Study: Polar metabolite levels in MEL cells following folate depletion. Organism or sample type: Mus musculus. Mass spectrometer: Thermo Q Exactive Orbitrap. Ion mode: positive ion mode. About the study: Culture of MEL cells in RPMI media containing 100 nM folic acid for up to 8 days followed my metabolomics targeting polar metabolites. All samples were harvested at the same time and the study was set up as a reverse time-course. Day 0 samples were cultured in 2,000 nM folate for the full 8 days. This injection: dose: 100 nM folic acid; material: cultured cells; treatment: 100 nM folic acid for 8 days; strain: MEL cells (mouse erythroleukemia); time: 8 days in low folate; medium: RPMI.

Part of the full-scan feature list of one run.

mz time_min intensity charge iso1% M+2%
665.820 19.13 1.5e6 - - -
764.737 19.13 1.4e6 - - -
623.828 19.13 1.3e6 - - -
853.793 19.13 1.2e6 - - -
519.839 19.13 1.2e6 - - -
694.847 19.13 1.1e6 - - -
718.801 19.13 9.9e5 - - -
968.776 19.13 8.8e5 - - -
561.828 19.13 8.3e5 - - -
358.892 19.14 2.3e6 1 5 -
234.917 19.16 9.4e7 - - -
340.881 19.16 4.0e7 - - -
552.810 19.16 1.1e7 1 8 4
570.846 19.16 6.6e6 1 8 -
654.829 19.16 5.5e6 - - -
676.810 19.16 4.2e6 1 10 4
698.792 19.16 3.7e6 - - -
716.829 19.16 3.5e6 1 12 -
738.811 19.16 3.1e6 1 13 -
782.774 19.16 2.1e6 1 14 -
906.775 19.16 2.0e6 1 16 -
643.837 19.16 1.9e6 - - -
601.847 19.16 1.7e6 - - -
612.837 19.16 1.5e6 1 15 -
769.810 19.16 1.5e6 - - -
811.802 19.16 1.4e6 - - -
698.765 19.16 1.3e6 - - -
236.922 19.16 1.2e6 - - -
559.855 19.16 1.1e6 - - -
864.784 19.16 9.4e5 - - -
314.902 19.16 1.7e6 - - -
486.838 19.18 1.0e7 1 6 4
508.846 19.18 6.2e6 - - -
614.810 19.18 4.7e6 1 8 -
720.774 19.18 2.6e6 - - -
760.792 19.18 1.9e6 1 13 -
128.958 19.18 1.6e6 - - -
685.828 19.18 1.6e6 - - -
780.802 19.18 1.3e6 - - -
742.756 19.18 1.2e6 - - -
844.775 19.18 1.2e6 - - -
749.801 19.18 1.2e6 - - -
875.774 19.18 1.1e6 - - -
381.877 19.18 1.0e6 - - -
917.766 19.18 9.1e5 - - -
497.855 19.18 8.8e5 - - -
687.801 19.18 8.5e5 - - -
937.776 19.18 8.3e5 - - -
464.882 19.18 6.2e6 1 7 4
235.921 19.20 2.2e6 - - -
800.811 19.20 2.1e6 - - -
727.820 19.20 1.7e6 - - -
696.819 19.20 1.7e6 - - -
341.885 19.20 1.5e6 - - -
674.837 19.20 1.5e6 - - -
610.864 19.20 1.4e6 - - -
590.856 19.20 1.1e6 - - -
758.820 19.20 9.8e5 1 21 -
528.856 19.20 9.7e5 - - -
128.957 19.23 1.6e6 - - -
128.949 19.30 1.7e6 - - -
118.086 19.32 2.2e6 - - -
128.960 19.44 9.5e5 - - -
250.891 19.46 1.6e6 - - -
144.927 19.56 1.8e7 1 1 7
356.855 19.56 1.1e6 1 4 8
250.891 19.58 4.4e6 1 2 7
184.920 19.58 3.9e6 1 1 8
160.901 19.58 2.8e6 - - -
118.086 19.58 2.6e6 - - -
290.884 19.58 2.0e6 1 3 7
78.956 19.58 1.8e6 - - -
334.874 19.58 9.3e5 1 4 7
74.096 19.66 6.7e6 1 5 -
176.875 19.66 1.6e6 - - -
200.894 19.68 3.7e6 1 1 14
266.865 19.68 2.4e6 1 2 15
306.858 19.68 8.1e5 1 3 11
282.839 19.71 2.7e6 - - -
322.832 19.71 8.7e5 1 3 19
160.901 19.78 2.3e7 1 1 14
94.930 19.78 6.4e6 - - -
118.086 19.80 2.3e6 - - -
96.928 19.83 1.4e6 - - -
176.875 19.88 5.0e7 1 1 23
94.930 19.88 1.1e7 - - -
298.813 19.88 4.5e6 1 3 27
216.868 19.88 4.2e6 1 1 22
360.813 19.88 1.0e6 1 4 28
354.779 19.88 9.9e5 1 2 31
260.857 19.88 9.7e5 1 3 23
398.769 19.88 9.4e5 1 4 37
138.919 19.88 8.3e5 - - -
232.841 19.90 4.4e6 - - -
96.928 19.90 1.6e6 - - -
234.840 19.90 1.3e6 - - -
476.744 19.90 1.1e6 - - -
180.871 19.90 8.3e5 - - -
276.831 19.92 4.0e6 - - -
338.831 19.92 1.4e6 1 4 30
314.787 19.97 4.7e6 - - -
376.787 19.97 2.7e6 - - -
316.785 19.97 1.6e6 - - -
278.829 19.97 1.2e6 - - -
414.743 19.97 1.1e6 - - -
370.753 19.97 1.0e6 1 2 40
378.785 19.97 9.7e5 1 4 16
160.901 20.09 9.2e6 - - -
250.051 20.14 9.2e5 - - -
162.899 20.17 9.7e5 - - -
74.096 20.22 5.0e6 1 4 -
160.901 20.27 4.2e6 - - -
94.930 20.29 3.1e6 - - -
160.901 20.37 2.5e6 - - -
74.096 20.44 2.9e6 1 5 -
74.096 20.74 3.1e6 - - -
